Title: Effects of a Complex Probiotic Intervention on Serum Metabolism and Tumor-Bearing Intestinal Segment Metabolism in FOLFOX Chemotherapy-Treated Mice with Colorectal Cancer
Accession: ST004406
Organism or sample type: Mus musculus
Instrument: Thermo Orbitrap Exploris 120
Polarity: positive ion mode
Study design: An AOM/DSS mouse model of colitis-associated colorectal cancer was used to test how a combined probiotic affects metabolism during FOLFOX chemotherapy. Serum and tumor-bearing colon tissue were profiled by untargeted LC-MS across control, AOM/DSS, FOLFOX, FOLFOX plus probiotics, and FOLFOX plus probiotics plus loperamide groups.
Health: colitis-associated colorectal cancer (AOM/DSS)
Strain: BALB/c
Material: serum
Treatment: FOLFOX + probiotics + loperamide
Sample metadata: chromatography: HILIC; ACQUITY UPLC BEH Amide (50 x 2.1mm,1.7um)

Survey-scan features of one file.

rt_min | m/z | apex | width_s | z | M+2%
3.04 | 136.949 | 2.0e5 | 4 | - | -
3.04 | 514.872 | 2.0e5 | 3 | - | -
3.04 | 588.861 | 2.0e5 | 3 | - | -
3.04 | 474.906 | 1.8e5 | 4 | - | -
3.04 | 433.846 | 1.7e5 | 3 | - | -
3.04 | 411.877 | 1.7e5 | 4 | - | -
3.04 | 532.805 | 1.6e5 | 3 | - | -
3.04 | 572.764 | 1.6e5 | 3 | - | -
3.04 | 473.782 | 1.4e5 | 3 | - | -
3.04 | 335.868 | 1.1e5 | 4 | - | -
3.04 | 77.927 | 1.1e5 | 3 | - | -
3.04 | 612.814 | 1.1e5 | 3 | - | -
3.04 | 165.930 | 1.0e5 | 5 | - | -
3.04 | 293.858 | 9.4e4 | 3 | - | -
3.04 | 591.387 | 8.4e4 | 6 | - | -
3.05 | 289.959 | 2.7e6 | 3 | - | -
3.05 | 345.926 | 1.1e6 | 3 | - | -
3.05 | 427.871 | 1.1e6 | 3 | - | -
3.05 | 205.998 | 1.0e6 | 3 | - | -
3.05 | 130.086 | 9.3e5 | 4 | - | -
3.05 | 84.911 | 8.8e5 | 5 | - | -
3.05 | 525.848 | 7.6e5 | 3 | - | -
3.05 | 442.978 | 6.9e5 | 3 | - | -
3.05 | 247.949 | 6.5e5 | 3 | - | -
3.05 | 291.958 | 6.1e5 | 3 | - | -
3.05 | 429.869 | 4.8e5 | 3 | - | -
3.05 | 541.880 | 4.6e5 | 3 | - | -
3.05 | 540.956 | 4.5e5 | 3 | - | -
3.05 | 414.762 | 4.4e5 | 5 | - | -
3.05 | 385.861 | 4.1e5 | 3 | - | -
3.05 | 86.909 | 3.6e5 | 5 | - | -
3.05 | 444.994 | 3.3e5 | 3 | - | -
3.05 | 371.962 | 3.2e5 | 3 | - | -
3.05 | 347.924 | 3.2e5 | 3 | - | -
3.05 | 474.764 | 2.2e5 | 4 | - | -
3.05 | 483.838 | 2.0e5 | 3 | - | -
3.05 | 280.949 | 1.8e5 | 7 | - | -
3.05 | 249.947 | 1.7e5 | 3 | - | -
3.05 | 672.698 | 1.5e5 | 3 | - | -
3.05 | 394.103 | 1.5e5 | 5 | - | -
3.05 | 116.065 | 1.3e5 | 3 | - | -
3.05 | 431.770 | 1.2e5 | 5 | - | -
3.05 | 824.558 | 1.2e5 | 5 | - | -
3.05 | 468.731 | 1.1e5 | 5 | - | -
3.05 | 550.677 | 1.1e5 | 5 | - | -
3.05 | 411.896 | 1.1e5 | 3 | - | -
3.05 | 365.157 | 9.7e4 | 8 | - | -
3.05 | 114.893 | 9.2e4 | 5 | - | -
3.05 | 635.413 | 8.8e4 | 5 | - | -
3.05 | 295.933 | 7.2e4 | 5 | - | -
3.06 | 70.065 | 1.9e6 | 3 | 1 | -
3.06 | 314.787 | 1.8e6 | 6 | - | -
3.06 | 345.001 | 1.0e6 | 3 | - | -
3.06 | 232.842 | 7.3e5 | 6 | - | -
3.06 | 316.785 | 6.3e5 | 6 | - | -
3.06 | 347.017 | 5.1e5 | 3 | - | -
3.06 | 136.944 | 4.1e5 | 5 | - | -
3.06 | 350.896 | 2.7e5 | 7 | - | -
3.06 | 140.047 | 2.6e5 | 5 | - | -
3.06 | 467.807 | 2.2e5 | 4 | - | -
3.06 | 796.525 | 1.6e5 | 5 | - | -
3.06 | 349.971 | 1.5e5 | 3 | - | -
3.06 | 189.967 | 1.4e5 | 5 | - | -
3.06 | 376.788 | 1.3e5 | 5 | - | -
3.06 | 574.719 | 1.0e5 | 4 | - | -
3.08 | 323.039 | 9.3e5 | 3 | - | -
3.08 | 160.901 | 8.2e5 | 9 | - | -
3.08 | 370.754 | 6.7e5 | 5 | - | -
3.08 | 360.995 | 5.1e5 | 2 | - | -
3.08 | 153.041 | 3.3e5 | 3 | - | -
3.08 | 176.008 | 3.2e5 | 3 | - | -
3.08 | 372.752 | 3.1e5 | 5 | - | -
3.08 | 414.744 | 2.4e5 | 5 | - | -
3.08 | 514.699 | 2.1e5 | 5 | - | -
3.08 | 452.699 | 2.0e5 | 5 | - | -
3.08 | 576.699 | 1.7e5 | 2 | - | -
3.08 | 415.739 | 1.5e5 | 8 | - | -
3.08 | 638.699 | 1.5e5 | 2 | - | -
3.08 | 476.744 | 1.4e5 | 5 | - | -
3.08 | 162.899 | 1.4e5 | 8 | - | -
3.08 | 396.790 | 1.3e5 | 5 | - | -
3.08 | 416.742 | 1.1e5 | 5 | - | -
3.08 | 276.832 | 1.1e5 | 5 | - | -
3.08 | 516.698 | 1.1e5 | 3 | - | -
3.08 | 333.793 | 8.9e4 | 7 | - | -
3.08 | 678.653 | 8.6e4 | 3 | - | -
3.08 | 547.361 | 7.8e4 | 3 | - | -
3.08 | 321.131 | 7.1e4 | 5 | - | -
3.09 | 102.091 | 1.6e6 | 8 | - | -
3.09 | 285.083 | 3.8e5 | 4 | - | -
3.09 | 298.813 | 2.8e5 | 4 | - | -
3.09 | 193.020 | 2.3e5 | 2 | - | -
3.09 | 354.780 | 1.3e5 | 4 | - | -
3.09 | 214.039 | 1.3e5 | 4 | - | -
3.09 | 251.139 | 1.0e5 | 3 | - | -
3.09 | 117.068 | 9.6e4 | 5 | - | -
3.10 | 241.155 | 4.0e5 | 9 | 1 | -
3.10 | 98.071 | 2.5e5 | 9 | - | -
3.10 | 78.956 | 1.1e5 | 8 | - | -
3.10 | 158.092 | 1.1e5 | 2 | - | -
